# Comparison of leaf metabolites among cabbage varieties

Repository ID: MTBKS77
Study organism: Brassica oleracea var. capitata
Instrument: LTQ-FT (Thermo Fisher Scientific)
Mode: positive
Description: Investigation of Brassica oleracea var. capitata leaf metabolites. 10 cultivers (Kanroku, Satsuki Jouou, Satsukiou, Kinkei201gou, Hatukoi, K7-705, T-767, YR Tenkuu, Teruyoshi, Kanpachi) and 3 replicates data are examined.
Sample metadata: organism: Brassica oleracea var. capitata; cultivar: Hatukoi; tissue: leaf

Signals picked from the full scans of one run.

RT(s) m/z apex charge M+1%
393 1188.424 2.9e4 - -
393 162.076 2.7e4 - -
394 377.041 4.2e4 - -
394 222.097 4.2e4 - -
394 249.206 3.1e4 - -
394 702.252 2.0e4 - -
396 381.076 4.5e4 - -
396 644.143 3.6e4 - -
396 707.221 3.0e4 - -
396 475.177 2.3e4 - -
396 489.177 1.5e4 - -
396 448.166 1.1e4 - -
396 724.164 8.7e3 - -
396 381.087 8.4e3 - -
398 1139.651 4.2e4 - -
398 379.038 3.4e4 - -
398 236.184 2.6e4 - -
398 365.105 2.2e4 - -
399 543.132 6.1e4 - -
399 266.232 2.9e4 - -
399 249.206 2.7e4 - -
399 864.319 2.4e4 - -
399 611.287 1.9e4 - -
399 651.245 1.3e4 - -
399 441.100 1.0e4 - -
401 810.899 1.3e4 - -
404 258.110 1.1e4 - -
404 609.302 9.1e3 - -
405 263.014 2.6e4 - -
405 360.156 2.5e4 - -
405 242.083 1.8e4 - -
405 263.012 1.8e4 - -
405 235.182 1.7e4 - -
405 487.069 9.6e3 - -
407 147.076 2.9e4 - -
407 1140.653 2.8e4 - -
407 266.232 2.5e4 - -
407 242.085 2.2e4 - -
407 810.373 1.9e4 2 81
407 625.275 1.7e4 - -
407 242.089 1.1e4 - -
409 1118.721 4.6e4 1 69
409 610.273 9.3e3 - -
410 249.206 2.9e4 - -
410 376.042 2.2e4 - -
412 441.053 4.1e4 - -
414 223.493 3.3e4 - -
417 366.284 5.6e4 - -
417 1218.770 5.3e4 - -
417 308.094 4.7e4 - -
417 381.035 2.5e4 - -
419 377.041 5.3e4 - -
423 236.184 3.0e4 - -
423 1146.749 1.7e4 - -
423 377.032 1.2e4 - -
424 1101.619 1.4e4 - -
424 811.374 1.4e4 - -
426 380.038 9.2e3 - -
428 249.206 3.4e4 - -
428 147.076 2.8e4 - -
431 1139.650 3.0e4 1 67
431 266.232 2.9e4 - -
431 811.403 2.0e4 - -
433 378.044 1.5e4 - -
433 294.264 1.5e4 - -
433 610.210 1.3e4 - -
433 473.072 9.2e3 - -
437 378.026 3.7e4 - -
437 159.113 3.1e4 - -
437 381.079 2.2e4 - -
438 381.035 1.4e4 - -
438 382.028 1.1e4 - -
440 325.113 2.1e4 - -
440 610.295 9.7e3 - -
440 469.353 9.4e3 - -
440 381.074 8.6e3 - -
442 811.377 1.9e4 - -
442 359.752 1.7e4 - -
442 198.097 1.3e4 - -
442 215.849 1.2e4 - -
445 266.232 3.6e4 - -
445 1123.677 1.9e4 - -
445 612.208 1.8e4 - -
447 147.076 1.8e4 - -
447 610.273 1.6e4 - -
447 360.141 1.2e4 - -
451 359.748 1.2e4 - -
452 150.058 1.7e4 - -
452 379.034 1.2e4 - -
454 810.900 3.2e4 - -
456 1495.796 1.6e4 - -
456 539.621 1.5e4 - -
456 397.056 8.4e3 - -
459 308.000 1.0e4 - -
461 324.206 9.4e3 - -
463 230.990 2.1e4 - -
463 427.016 1.5e4 - -
463 147.076 1.1e4 - -
464 402.086 1.1e4 - -
466 619.043 1.5e4 - -
466 325.113 1.2e4 - -
468 409.019 3.0e4 - -
468 437.972 2.1e4 - -
473 552.176 1.3e4 - -
473 382.029 1.0e4 - -
475 230.990 2.7e4 - -
475 324.207 1.0e4 - -
475 1102.621 8.7e3 - -
477 438.980 1.9e4 - -
477 1495.801 1.2e4 - -
478 391.284 1.4e4 - -
480 381.035 1.4e4 - -
482 377.041 5.3e4 - -
482 402.087 2.6e4 - -
482 210.058 1.7e4 - -
484 906.428 1.8e4 2 92
484 210.059 1.6e4 - -
484 294.263 1.0e4 - -
484 379.029 7.8e3 - -
487 198.185 1.1e4 - -
489 310.113 9.5e3 - -
489 811.903 7.8e3 - -
492 438.980 1.5e4 - -
492 1118.643 1.1e4 - -
494 159.113 1.7e4 - -
494 351.014 1.0e4 - -
495 379.038 4.8e4 - -
495 402.087 1.4e4 - -
495 309.997 9.1e3 - -
500 551.351 1.8e4 - -
500 223.489 8.4e3 - -
502 610.296 9.2e3 - -
502 198.185 8.8e3 - -
503 540.612 3.3e4 - -
503 249.206 2.6e4 - -
503 541.280 1.2e4 - -
503 195.088 7.8e3 - -
505 236.184 3.2e4 - -
505 378.039 2.7e4 - -
505 379.967 9.3e3 - -
507 360.150 2.4e4 - -
507 159.113 1.8e4 - -
507 224.185 1.3e4 - -
507 539.622 1.0e4 - -
507 391.283 9.9e3 - -
507 640.285 8.3e3 - -
513 540.946 2.8e4 - -
513 324.207 1.1e4 - -
516 308.091 1.8e4 - -
516 198.185 1.1e4 - -
516 641.270 9.7e3 - -
516 540.593 8.3e3 - -
518 441.066 2.0e4 - -
518 159.113 1.9e4 - -
518 269.814 7.8e3 - -
522 391.284 1.2e4 - -
524 377.032 9.9e3 - -
524 1119.648 8.9e3 - -
527 159.113 1.8e4 - -
528 381.035 1.6e4 - -
528 382.029 1.3e4 - -
528 269.809 8.4e3 - -
532 224.185 1.2e4 - -
534 266.232 4.1e4 - -
534 469.353 2.5e4 - -
536 377.068 9.1e3 - -
536 324.207 8.5e3 - -
537 308.091 2.9e4 1 25
537 249.206 2.0e4 - -
537 360.150 1.2e4 - -
537 224.185 1.2e4 - -
540 269.810 9.0e3 - -
540 380.038 7.9e3 - -
544 294.264 9.5e3 - -
546 308.000 1.0e4 - -
548 811.919 2.8e4 - -
548 171.076 1.9e4 - -
548 381.035 1.7e4 - -
549 360.150 1.4e4 - -
551 1119.724 5.9e4 - -
551 818.412 2.0e4 - -
554 249.206 1.9e4 - -
554 610.295 1.0e4 - -
556 811.400 1.4e4 - -
556 1123.676 1.4e4 1 86
556 259.092 1.1e4 - -
556 308.000 9.7e3 - -
560 210.061 1.5e4 - -
560 359.752 8.2e3 - -
561 469.353 2.4e4 - -
561 811.901 8.0e3 - -
568 359.746 8.6e3 - -
572 381.035 1.7e4 - -
573 391.284 1.1e4 - -
573 539.632 8.2e3 - -
573 269.814 7.6e3 - -
579 541.280 1.3e4 - -
582 610.211 1.2e4 - -
582 324.207 1.2e4 - -
584 171.076 9.5e3 - -
586 198.185 9.4e3 - -
589 551.351 1.8e4 - -
589 359.750 9.2e3 - -
591 324.206 8.6e3 - -
593 1146.752 1.5e4 1 71
593 382.029 8.5e3 - -
596 612.208 2.2e4 - -
596 470.356 1.6e4 - -
596 812.418 8.0e3 - -
598 469.353 3.0e4 - -
598 235.182 2.1e4 - -
598 249.206 1.9e4 - -
602 224.185 1.3e4 - -
602 294.263 1.2e4 - -
602 753.066 1.2e4 - -
603 391.284 1.1e4 - -
605 377.065 2.6e4 - -
605 607.265 9.0e3 - -
611 171.076 8.4e3 - -
613 210.059 3.2e4 - -
613 210.058 3.1e4 - -
613 601.046 1.9e4 - -
613 402.083 1.7e4 - -
613 631.007 1.5e4 - -
613 599.057 1.4e4 - -
613 619.056 1.2e4 - -
613 801.307 8.4e3 - -
615 437.972 5.3e4 - -
615 438.980 4.8e4 - -
615 236.184 2.5e4 - -
615 230.990 1.9e4 - -
615 249.206 1.5e4 - -
615 409.008 1.3e4 - -
615 193.034 1.1e4 - -
615 308.000 9.1e3 - -
617 409.015 1.6e4 - -
617 382.029 1.4e4 - -
617 402.077 1.2e4 - -
617 786.141 9.3e3 - -
619 906.428 1.8e4 2 90
619 381.035 1.6e4 - -
619 195.087 9.7e3 - -
620 224.185 8.1e3 - -
623 235.183 1.9e4 - -
623 329.006 8.7e3 - -
625 249.206 1.8e4 - -
627 266.232 3.3e4 - -
629 198.185 1.0e4 - -
631 381.035 1.5e4 - -
631 224.185 1.2e4 - -
638 382.029 1.4e4 - -
638 198.185 1.0e4 - -
638 309.997 8.0e3 - -
642 551.351 1.8e4 - -
645 332.132 1.9e4 - -
645 324.207 1.1e4 - -
647 1104.704 7.7e3 - -
649 171.077 4.6e4 - -
649 259.091 1.9e4 - -
649 259.088 1.1e4 - -
650 332.134 4.2e4 - -
650 224.185 1.0e4 - -
650 377.032 9.6e3 - -
652 171.076 5.3e4 - -
652 610.295 9.5e3 - -
652 308.000 9.1e3 - -
654 391.284 1.0e4 - -
656 539.623 1.1e4 - -
656 610.304 8.2e3 - -
661 266.232 3.1e4 - -
661 381.035 1.5e4 - -
663 268.061 9.4e3 - -
663 294.263 7.7e3 - -
665 551.351 1.6e4 - -
667 469.353 4.0e4 - -
672 236.184 3.3e4 - -
672 607.264 1.1e4 - -
673 391.284 1.3e4 - -
673 308.081 9.4e3 - -
675 268.061 1.1e4 - -
675 334.149 1.0e4 - -
677 307.081 2.1e4 - -
677 307.077 1.7e4 - -
677 307.584 1.6e4 - -
677 308.091 8.2e3 - -
679 324.207 1.0e4 - -
679 294.263 9.6e3 - -
681 391.284 1.1e4 - -
683 470.356 1.9e4 - -
683 551.351 1.9e4 2 98
686 540.946 2.8e4 - -
686 249.206 1.9e4 - -
688 381.035 1.9e4 - -
688 359.750 1.1e4 - -
690 1121.729 8.2e3 - -
694 541.281 1.5e4 - -
695 173.128 3.8e4 - -
695 198.185 1.1e4 - -
699 132.102 9.6e3 - -
699 182.081 9.6e3 - -
702 782.256 2.7e4 - -
702 224.185 1.4e4 - -
702 810.436 1.1e4 - -
702 812.419 7.7e3 - -
704 235.183 1.8e4 - -
704 173.126 1.3e4 - -
704 753.065 1.2e4 - -
704 308.000 1.1e4 - -
706 381.035 1.6e4 - -
706 1139.651 1.0e4 - -
706 379.029 7.8e3 - -
708 810.938 1.0e4 - -
708 324.206 9.0e3 - -
713 224.185 9.8e3 - -
713 359.753 9.6e3 - -
715 612.207 3.2e4 1 31
717 297.039 5.4e4 - -
717 1147.756 1.8e4 - -
717 297.037 1.3e4 - -
717 607.264 9.1e3 - -
717 611.214 8.6e3 - -
717 380.036 8.6e3 - -
719 297.034 9.2e3 - -
724 810.900 5.0e4 2 50
724 132.101 3.7e4 - -
724 223.476 1.7e4 - -
724 378.043 1.7e4 - -
724 132.101 1.4e4 - -
726 609.270 5.0e4 - -
726 753.065 1.4e4 - -
726 1101.617 1.3e4 - -
727 173.126 6.0e4 - -
727 1232.789 5.5e4 1 78
727 132.102 5.0e4 - -
727 380.300 3.4e4 - -
727 384.218 2.3e4 - -
727 818.913 1.4e4 - -
729 173.127 5.9e4 - -
729 1495.803 2.9e4 - -
729 223.472 1.6e4 - -
729 384.212 1.3e4 - -
731 319.150 3.1e4 - -
732 263.140 5.3e4 - -
732 263.137 3.6e4 - -
732 376.046 1.2e4 - -
734 376.029 5.8e4 - -
734 313.121 5.5e4 - -
734 378.026 4.5e4 1 21
734 223.107 3.0e4 - -
734 182.079 2.1e4 - -
734 1140.653 1.6e4 - -
734 610.273 1.5e4 - -
734 149.074 1.4e4 - -
734 177.105 1.1e4 - -
734 282.134 1.0e4 - -
736 236.184 3.5e4 - -
736 382.029 1.6e4 - -
738 253.128 1.8e4 - -
738 297.034 1.3e4 - -
738 607.263 1.1e4 - -
740 379.038 4.3e4 - -
740 664.229 2.6e4 - -
742 391.283 1.1e4 - -
742 296.033 9.0e3 - -
744 469.353 4.3e4 - -
744 266.232 2.7e4 - -
744 1147.755 1.7e4 - -
744 248.034 1.1e4 - -
744 294.263 1.0e4 - -
746 613.211 1.3e4 - -
746 164.073 1.1e4 - -
746 1102.620 9.5e3 - -
748 610.210 2.4e4 1 48
748 755.062 1.1e4 - -
748 751.068 1.1e4 - -
748 224.185 9.7e3 - -
750 380.299 2.1e4 - -
750 416.190 1.2e4 - -
750 309.997 1.0e4 - -
752 164.074 3.2e4 - -
752 132.102 2.8e4 - -
752 298.186 1.6e4 - -
754 1232.788 4.7e4 1 66
754 173.126 4.7e4 - -
754 173.127 4.3e4 - -
754 173.129 3.5e4 - -
754 132.102 2.4e4 - -
754 380.300 2.4e4 - -
754 609.234 8.0e3 - -
755 1101.736 8.4e3 - -
755 275.110 7.9e3 - -
757 379.038 4.1e4 - -
759 469.353 4.4e4 1 48
761 612.208 4.0e4 1 32
761 249.206 1.6e4 - -
761 382.029 1.4e4 - -
763 1147.755 2.6e4 - -
763 324.207 9.9e3 - -
767 253.124 4.9e4 - -
767 379.038 4.1e4 1 19
